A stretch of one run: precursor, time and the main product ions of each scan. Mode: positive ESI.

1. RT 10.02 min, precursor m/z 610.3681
(255.066 26)  (264.084 19)  (276.081 33)  (289.088 20)  (303.103 26)  (328.111 28)  (330.129 62)  (331.137 25)  (332.146 100)  (333.150 91)

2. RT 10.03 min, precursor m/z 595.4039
(317.179 100)  (318.183 14)  (319.180 2)  (335.189 40)  (336.194 6)  (358.198 2)

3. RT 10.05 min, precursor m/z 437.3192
(153.992 5)  (317.179 100)  (318.179 23)  (319.186 6)  (335.124 6)  (335.191 45)  (335.941 4)  (336.189 12)  (337.206 4)  (339.178 4)

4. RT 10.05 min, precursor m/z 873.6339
(317.179 100)  (318.181 20)  (333.164 2)  (335.130 3)  (335.189 44)  (336.194 4)

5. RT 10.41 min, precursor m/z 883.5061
(99.957 3)  (136.007 3)  (627.252 8)  (659.373 7)  (721.415 3)  (883.506 100)

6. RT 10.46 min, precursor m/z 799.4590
(97.025 9)  (331.190 9)  (335.253 11)  (491.265 45)  (492.264 10)  (519.288 22)  (523.253 14)  (737.931 9)  (797.437 17)  (799.453 100)

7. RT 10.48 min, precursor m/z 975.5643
(353.265 18)  (681.340 8)  (682.343 4)  (683.367 4)  (975.564 100)

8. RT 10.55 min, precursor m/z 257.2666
(102.093 42)  (116.105 49)  (149.952 79)  (151.940 64)  (158.981 100)  (166.985 61)  (190.001 44)  (225.885 51)  (228.895 56)  (257.270 85)

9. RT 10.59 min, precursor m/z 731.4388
(109.095 6)  (147.112 5)  (184.071 22)  (453.198 10)  (453.215 11)  (454.221 9)  (519.298 24)  (520.296 8)  (622.029 5)  (731.433 100)

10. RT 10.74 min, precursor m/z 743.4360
(145.096 2)  (247.131 2)  (335.262 2)  (465.208 13)  (466.222 2)  (497.314 2)  (519.293 20)  (520.293 7)  (521.292 2)  (743.433 100)

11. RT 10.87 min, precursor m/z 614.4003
(275.074 15)  (277.087 18)  (278.094 12)  (281.085 10)  (292.107 11)  (295.100 34)  (332.145 25)  (333.146 13)  (334.160 100)  (335.163 40)

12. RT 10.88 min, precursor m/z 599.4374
(187.108 4)  (197.130 4)  (221.154 5)  (255.175 5)  (319.193 42)  (320.199 7)  (337.203 100)  (338.207 17)  (339.207 5)  (355.210 5)

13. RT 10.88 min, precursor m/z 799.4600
(184.073 4)  (243.083 3)  (293.137 3)  (293.160 3)  (331.191 6)  (441.270 3)  (491.259 18)  (492.257 5)  (549.267 5)  (799.458 100)

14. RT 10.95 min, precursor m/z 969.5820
(109.103 5)  (829.495 7)  (830.514 9)  (969.578 100)

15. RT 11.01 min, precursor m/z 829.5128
(95.084 3)  (184.079 4)  (333.200 4)  (335.262 6)  (507.405 6)  (519.293 18)  (551.285 10)  (573.486 5)  (827.488 4)  (829.507 100)

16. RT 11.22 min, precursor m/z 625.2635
(331.954 3)  (393.969 4)  (455.987 3)  (475.993 5)  (477.991 7)  (540.006 18)  (541.007 5)  (558.015 6)  (622.029 100)  (623.032 32)

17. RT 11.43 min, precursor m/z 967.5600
(659.368 13)  (711.333 11)  (805.504 7)  (967.560 100)

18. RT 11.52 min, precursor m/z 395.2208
(130.999 25)  (142.999 24)  (148.960 27)  (158.993 27)  (170.993 27)  (173.008 44)  (174.990 100)  (176.985 28)  (189.006 81)  (199.027 28)

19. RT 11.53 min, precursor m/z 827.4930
(184.074 4)  (209.076 3)  (335.261 3)  (519.289 16)  (520.296 6)  (549.263 14)  (550.266 5)  (825.460 6)  (825.516 5)  (827.492 100)

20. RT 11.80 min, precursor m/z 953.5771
(179.184 6)  (313.277 6)  (659.320 6)  (659.367 8)  (697.314 6)  (697.349 8)  (953.576 100)

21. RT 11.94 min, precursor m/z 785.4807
(127.043 4)  (184.073 25)  (291.200 6)  (307.228 5)  (317.208 6)  (335.262 4)  (491.262 26)  (535.288 9)  (783.451 5)  (785.482 100)

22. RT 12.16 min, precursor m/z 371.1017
(149.042 11)  (158.990 11)  (250.968 10)  (266.999 46)  (268.979 43)  (283.035 16)  (285.008 100)  (286.009 31)  (299.060 38)  (300.061 25)

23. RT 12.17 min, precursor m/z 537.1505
(223.064 53)  (225.041 60)  (267.002 31)  (285.010 72)  (286.009 24)  (299.063 68)  (300.061 15)  (355.071 100)  (356.072 23)  (357.069 16)

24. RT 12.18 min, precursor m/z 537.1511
(223.065 55)  (225.043 97)  (226.044 17)  (266.999 22)  (285.010 100)  (286.009 30)  (299.060 82)  (300.066 21)  (355.071 72)  (356.070 34)

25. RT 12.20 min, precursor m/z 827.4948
(184.072 8)  (314.186 7)  (331.190 6)  (519.285 27)  (520.312 12)  (549.270 9)  (729.427 8)  (809.471 17)  (810.476 11)  (827.493 100)

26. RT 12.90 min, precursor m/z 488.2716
(128.984 7)  (158.992 6)  (203.021 8)  (219.015 11)  (219.051 9)  (293.062 5)  (317.178 100)  (318.185 25)  (335.189 45)  (335.260 19)

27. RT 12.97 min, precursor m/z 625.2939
(477.987 6)  (540.006 14)  (545.253 17)  (546.257 7)  (558.015 5)  (573.247 6)  (605.275 10)  (622.029 100)  (623.032 34)  (623.286 9)

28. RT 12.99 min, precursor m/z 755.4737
(119.083 7)  (123.118 6)  (184.071 73)  (209.073 6)  (213.111 5)  (223.101 6)  (293.202 6)  (491.259 26)  (505.278 8)  (755.469 100)

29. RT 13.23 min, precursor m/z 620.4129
(331.953 11)  (393.970 23)  (413.976 14)  (415.970 14)  (455.986 20)  (475.993 22)  (477.988 39)  (540.006 100)  (541.009 9)  (558.015 33)

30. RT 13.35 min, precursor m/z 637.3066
(549.285 15)  (559.270 84)  (560.274 26)  (575.264 67)  (576.267 34)  (587.266 23)  (619.292 44)  (620.283 18)  (635.292 17)  (637.299 100)

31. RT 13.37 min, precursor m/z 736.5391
(140.063 1)  (304.120 1)  (482.307 1)  (736.533 100)

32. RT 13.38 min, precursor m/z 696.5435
(133.100 6)  (245.224 5)  (250.252 12)  (262.252 100)  (263.256 21)  (280.258 9)  (516.462 9)  (518.492 7)  (522.519 13)  (622.025 36)

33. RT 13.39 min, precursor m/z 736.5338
(119.083 1)  (184.073 1)  (482.304 1)  (556.469 1)  (736.533 100)

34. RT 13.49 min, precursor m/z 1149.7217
(307.224 35)  (335.157 12)  (335.255 24)  (469.278 100)  (470.282 24)  (497.307 29)  (803.420 37)  (804.425 22)  (805.419 15)  (806.424 10)

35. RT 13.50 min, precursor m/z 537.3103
(250.260 9)  (256.262 95)  (262.253 32)  (263.253 9)  (282.283 13)  (283.261 94)  (284.293 100)  (302.308 11)  (311.295 73)  (537.309 94)

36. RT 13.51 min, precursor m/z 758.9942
(184.072 72)  (185.077 11)  (250.250 12)  (262.253 100)  (263.256 23)  (277.177 9)  (280.258 11)  (307.227 14)  (516.477 10)  (534.491 14)

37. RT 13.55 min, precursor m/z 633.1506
(223.066 6)  (225.061 6)  (226.041 6)  (285.013 5)  (299.066 10)  (301.058 7)  (356.075 8)  (357.064 13)  (519.403 5)  (633.148 100)

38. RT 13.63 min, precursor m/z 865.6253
(264.264 37)  (265.271 17)  (282.251 4)  (282.280 4)  (502.495 6)  (520.507 17)  (521.517 7)  (603.528 4)  (844.609 5)  (865.619 100)

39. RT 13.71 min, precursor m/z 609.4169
(313.275 4)  (459.217 4)  (460.229 5)  (461.237 4)  (497.419 6)  (498.425 4)  (547.268 28)  (548.275 15)  (549.274 4)  (607.292 100)

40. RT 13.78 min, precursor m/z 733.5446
(95.085 6)  (147.114 5)  (183.101 4)  (184.073 85)  (209.117 4)  (251.154 4)  (334.090 4)  (733.548 100)

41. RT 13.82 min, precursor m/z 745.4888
(83.050 3)  (123.085 4)  (184.071 4)  (319.239 3)  (491.257 21)  (492.257 4)  (493.273 5)  (495.291 11)  (635.471 3)  (745.485 100)

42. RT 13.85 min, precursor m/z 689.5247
(148.995 6)  (391.195 7)  (417.349 5)  (559.474 5)  (565.392 6)  (686.439 15)  (687.440 7)  (689.519 100)

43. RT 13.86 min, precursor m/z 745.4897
(97.029 3)  (184.072 3)  (203.055 2)  (473.305 2)  (491.260 25)  (492.262 5)  (495.290 18)  (496.306 3)  (635.466 4)  (745.487 100)

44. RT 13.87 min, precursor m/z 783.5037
(159.064 2)  (184.073 100)  (185.071 5)  (321.245 3)  (505.275 10)  (506.283 5)  (519.296 11)  (520.300 3)  (783.502 64)

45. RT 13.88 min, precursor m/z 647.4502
(123.040 7)  (148.995 10)  (335.184 53)  (336.188 9)  (337.181 7)  (391.211 23)  (519.404 11)  (645.398 9)  (645.491 100)  (647.448 79)

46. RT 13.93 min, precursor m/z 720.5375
(184.075 8)  (203.054 4)  (252.271 4)  (265.262 3)  (307.276 3)  (405.339 3)  (495.271 3)  (551.347 5)  (717.544 5)  (720.539 100)

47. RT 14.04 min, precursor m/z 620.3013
(393.969 8)  (461.230 9)  (475.994 7)  (477.990 14)  (533.255 7)  (540.006 33)  (558.017 11)  (561.285 100)  (562.288 37)  (593.277 15)

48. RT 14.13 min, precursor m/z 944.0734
(239.236 31)  (261.219 23)  (313.272 91)  (335.257 100)  (336.261 24)  (497.314 32)  (809.475 69)  (810.468 29)  (811.466 43)  (940.599 87)

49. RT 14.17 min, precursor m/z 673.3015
(125.002 5)  (184.073 100)  (527.206 6)  (542.234 13)  (642.283 15)  (643.275 7)  (644.274 5)  (671.464 8)  (671.499 9)  (673.297 62)

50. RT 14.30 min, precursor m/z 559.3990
(109.102 3)  (121.095 3)  (161.135 3)  (247.127 25)  (248.134 6)  (303.158 25)  (304.161 3)  (311.231 4)  (313.274 9)  (559.398 100)

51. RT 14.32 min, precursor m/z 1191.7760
(261.222 14)  (333.150 9)  (335.147 16)  (335.256 64)  (336.262 22)  (497.310 100)  (498.313 35)  (831.464 38)  (832.456 29)  (833.448 18)

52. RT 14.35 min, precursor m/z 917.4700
(328.149 15)  (329.157 42)  (330.152 9)  (402.186 100)  (403.193 33)  (404.187 8)  (490.199 9)  (798.515 8)  (824.435 18)  (825.459 10)

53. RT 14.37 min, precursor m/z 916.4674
(328.151 27)  (329.157 27)  (330.155 12)  (372.174 13)  (402.183 100)  (403.187 28)  (404.189 8)  (491.204 9)  (797.525 17)  (825.458 12)

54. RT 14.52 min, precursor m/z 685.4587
(137.056 23)  (163.075 22)  (195.094 37)  (267.128 36)  (311.134 22)  (349.198 100)  (350.206 56)  (405.224 42)  (444.321 22)  (683.483 21)

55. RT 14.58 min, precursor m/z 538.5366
(256.266 3)  (281.293 12)  (282.279 100)  (283.283 21)  (299.306 11)  (300.306 2)

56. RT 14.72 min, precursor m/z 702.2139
(223.063 45)  (225.043 24)  (281.051 18)  (285.009 30)  (299.062 57)  (300.062 22)  (355.070 100)  (356.070 33)  (359.027 48)  (429.087 17)

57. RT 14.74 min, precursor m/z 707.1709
(223.064 6)  (225.044 4)  (287.008 5)  (299.062 7)  (355.068 6)  (356.070 7)  (357.067 11)  (359.028 5)  (361.025 6)  (707.169 100)

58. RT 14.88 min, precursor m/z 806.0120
(184.072 100)  (185.075 9)  (261.216 7)  (335.155 9)  (337.159 12)  (337.271 8)  (497.306 7)  (499.318 9)  (802.546 18)  (803.554 9)

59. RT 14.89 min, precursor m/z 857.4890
(209.112 4)  (299.162 4)  (519.295 14)  (520.294 5)  (521.303 13)  (799.531 100)  (800.531 42)  (801.544 14)

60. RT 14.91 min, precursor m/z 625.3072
(393.971 4)  (415.971 3)  (455.987 3)  (475.993 4)  (477.989 6)  (540.008 15)  (541.007 4)  (558.017 5)  (622.029 100)  (623.032 32)

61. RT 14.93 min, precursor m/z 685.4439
(93.070 73)  (195.100 74)  (238.106 84)  (257.248 76)  (341.025 95)  (513.275 72)  (573.491 100)  (575.502 74)  (645.356 77)  (683.492 76)

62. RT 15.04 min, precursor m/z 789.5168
(148.005 9)  (184.073 25)  (326.175 6)  (511.295 6)  (533.271 16)  (534.282 8)  (662.476 5)  (787.384 6)  (787.541 12)  (789.512 100)

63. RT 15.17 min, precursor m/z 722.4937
(439.202 11)  (495.265 35)  (496.268 11)  (551.329 35)  (552.334 8)  (595.470 10)  (607.392 24)  (608.395 15)  (663.455 9)  (685.436 100)

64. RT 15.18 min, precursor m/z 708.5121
(439.207 21)  (495.266 90)  (496.270 23)  (551.330 100)  (552.329 46)  (553.336 8)  (607.389 86)  (608.391 39)  (663.448 48)  (664.457 34)

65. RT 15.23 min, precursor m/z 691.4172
(113.049 4)  (123.041 6)  (264.250 4)  (647.428 4)  (687.450 12)  (688.330 5)  (688.443 100)  (689.401 10)  (689.447 19)

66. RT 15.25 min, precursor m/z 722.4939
(439.203 10)  (495.265 49)  (496.271 14)  (551.328 52)  (552.331 16)  (607.392 37)  (608.394 14)  (663.454 20)  (664.459 10)  (685.435 100)

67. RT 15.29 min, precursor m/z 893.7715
(163.111 11)  (165.089 37)  (166.096 9)  (205.127 7)  (219.137 6)  (229.143 13)  (429.372 100)  (430.376 25)  (431.388 6)  (685.425 6)

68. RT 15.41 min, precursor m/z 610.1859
(167.055 39)  (221.083 32)  (239.094 100)  (285.010 91)  (286.011 31)  (299.061 81)  (300.065 23)  (355.071 92)  (356.069 68)  (418.995 35)

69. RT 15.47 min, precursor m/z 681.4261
(439.201 22)  (495.265 100)  (496.271 31)  (513.240 54)  (551.328 78)  (552.333 43)  (569.297 37)  (607.390 59)  (608.393 28)  (663.454 30)

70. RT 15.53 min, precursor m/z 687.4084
(685.435 100)  (685.549 3)

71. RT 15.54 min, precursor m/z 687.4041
(685.434 100)  (685.556 3)

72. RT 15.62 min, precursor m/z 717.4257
(402.289 20)  (416.297 11)  (497.278 27)  (669.404 100)  (670.406 56)  (671.411 15)  (687.415 11)  (702.401 99)  (703.406 41)  (704.403 12)

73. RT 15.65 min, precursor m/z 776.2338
(223.064 66)  (225.040 22)  (285.008 50)  (299.062 47)  (355.070 100)  (356.071 37)  (359.029 45)  (371.100 27)  (429.086 39)  (702.400 27)

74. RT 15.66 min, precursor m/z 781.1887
(184.072 19)  (223.066 18)  (299.063 20)  (301.056 24)  (355.072 31)  (356.073 25)  (357.069 37)  (358.067 16)  (359.028 16)  (781.188 100)

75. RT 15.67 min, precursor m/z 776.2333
(223.061 27)  (285.009 34)  (299.060 61)  (300.059 17)  (355.069 100)  (356.070 32)  (359.029 49)  (360.029 15)  (371.100 26)  (429.089 20)

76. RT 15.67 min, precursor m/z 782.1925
(223.064 6)  (225.039 7)  (300.060 8)  (301.058 8)  (355.069 11)  (356.068 18)  (357.065 14)  (358.065 7)  (361.028 9)  (782.188 100)

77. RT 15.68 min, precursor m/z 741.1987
(149.044 18)  (167.054 26)  (239.093 35)  (281.053 24)  (299.060 100)  (300.061 35)  (301.062 19)  (355.072 15)  (359.026 44)  (415.034 16)

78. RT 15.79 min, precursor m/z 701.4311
(119.088 5)  (184.068 5)  (225.047 2)  (259.164 3)  (329.144 2)  (591.435 2)  (669.436 3)  (671.397 9)  (699.538 2)  (701.434 100)

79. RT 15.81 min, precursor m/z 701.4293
(184.078 1)  (645.381 1)  (671.379 1)  (699.532 1)  (701.430 100)

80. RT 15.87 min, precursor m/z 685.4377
(317.244 1)  (331.261 1)  (573.486 1)  (683.534 1)  (685.435 100)

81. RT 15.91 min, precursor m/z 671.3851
(109.101 3)  (177.011 3)  (183.094 2)  (210.084 3)  (669.408 3)  (671.382 100)

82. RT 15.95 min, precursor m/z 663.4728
(383.137 8)  (439.202 41)  (440.210 11)  (495.264 100)  (496.269 32)  (497.271 5)  (551.326 46)  (552.329 18)  (607.390 20)  (608.392 15)

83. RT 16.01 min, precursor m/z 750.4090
(132.100 7)  (137.055 6)  (153.084 6)  (551.327 6)  (627.453 9)  (709.305 6)  (709.381 100)  (710.382 46)  (711.375 42)  (712.382 16)

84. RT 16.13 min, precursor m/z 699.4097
(179.070 2)  (215.105 2)  (221.104 3)  (307.104 2)  (354.245 2)  (513.247 3)  (555.404 2)  (667.387 3)  (697.496 3)  (699.415 100)

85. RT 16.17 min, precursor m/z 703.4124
(483.224 15)  (631.325 10)  (645.374 16)  (646.369 13)  (655.354 12)  (671.380 92)  (672.386 55)  (685.392 24)  (700.414 61)  (701.428 100)

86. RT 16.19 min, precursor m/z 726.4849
(495.264 3)  (535.302 4)  (552.331 3)  (591.360 7)  (592.360 4)  (647.418 22)  (648.424 7)  (685.435 100)  (686.439 46)  (687.444 11)

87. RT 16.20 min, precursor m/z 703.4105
(483.230 7)  (484.234 5)  (645.368 13)  (671.382 100)  (672.388 33)  (673.391 11)  (685.393 9)  (686.403 5)  (701.428 20)  (703.412 19)

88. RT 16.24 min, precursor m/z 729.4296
(591.363 6)  (647.420 13)  (648.417 6)  (683.422 4)  (685.349 4)  (685.436 100)  (686.439 81)  (687.442 21)  (688.445 4)  (729.423 59)

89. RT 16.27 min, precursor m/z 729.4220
(592.364 2)  (647.430 6)  (648.428 3)  (683.424 17)  (684.429 5)  (685.434 69)  (686.441 45)  (687.435 12)  (727.446 3)  (729.426 100)

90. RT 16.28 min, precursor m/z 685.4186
(124.013 19)  (209.077 41)  (273.110 23)  (349.160 33)  (683.432 21)  (683.541 100)

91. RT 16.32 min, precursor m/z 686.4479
(123.042 56)  (153.036 54)  (179.101 93)  (181.081 66)  (235.133 69)  (684.533 88)  (684.576 100)  (684.632 66)

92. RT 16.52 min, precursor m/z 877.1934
(359.053 26)  (361.054 17)  (433.075 19)  (467.103 51)  (468.101 13)  (541.116 100)  (542.119 47)  (543.118 32)  (615.147 16)  (616.133 15)

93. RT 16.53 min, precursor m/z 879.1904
(136.997 16)  (359.057 24)  (433.075 34)  (434.076 14)  (467.103 47)  (468.105 21)  (469.104 14)  (541.119 100)  (542.120 54)  (543.126 34)

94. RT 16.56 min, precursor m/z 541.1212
(88.076 7)  (181.081 11)  (183.060 6)  (256.266 19)  (264.265 10)  (284.289 14)  (301.060 7)  (311.289 19)  (312.295 7)  (541.120 100)

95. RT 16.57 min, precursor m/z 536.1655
(149.043 27)  (167.056 24)  (281.050 22)  (299.062 100)  (301.059 22)  (318.790 27)  (336.804 27)  (381.796 22)  (408.786 22)  (415.035 23)

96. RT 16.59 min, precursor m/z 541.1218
(184.980 4)  (224.066 4)  (256.260 9)  (284.291 5)  (299.058 5)  (300.063 5)  (301.060 5)  (311.295 18)  (346.976 5)  (541.122 100)

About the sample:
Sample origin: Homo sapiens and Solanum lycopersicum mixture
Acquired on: maXis
Run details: serum percent: 50; extract: 70/30 methanol/water, SPE Oasis HLB; material: mixture of human serum (NIST SRM 1950), human fecal extracts and tomato seedling extract
Dataset: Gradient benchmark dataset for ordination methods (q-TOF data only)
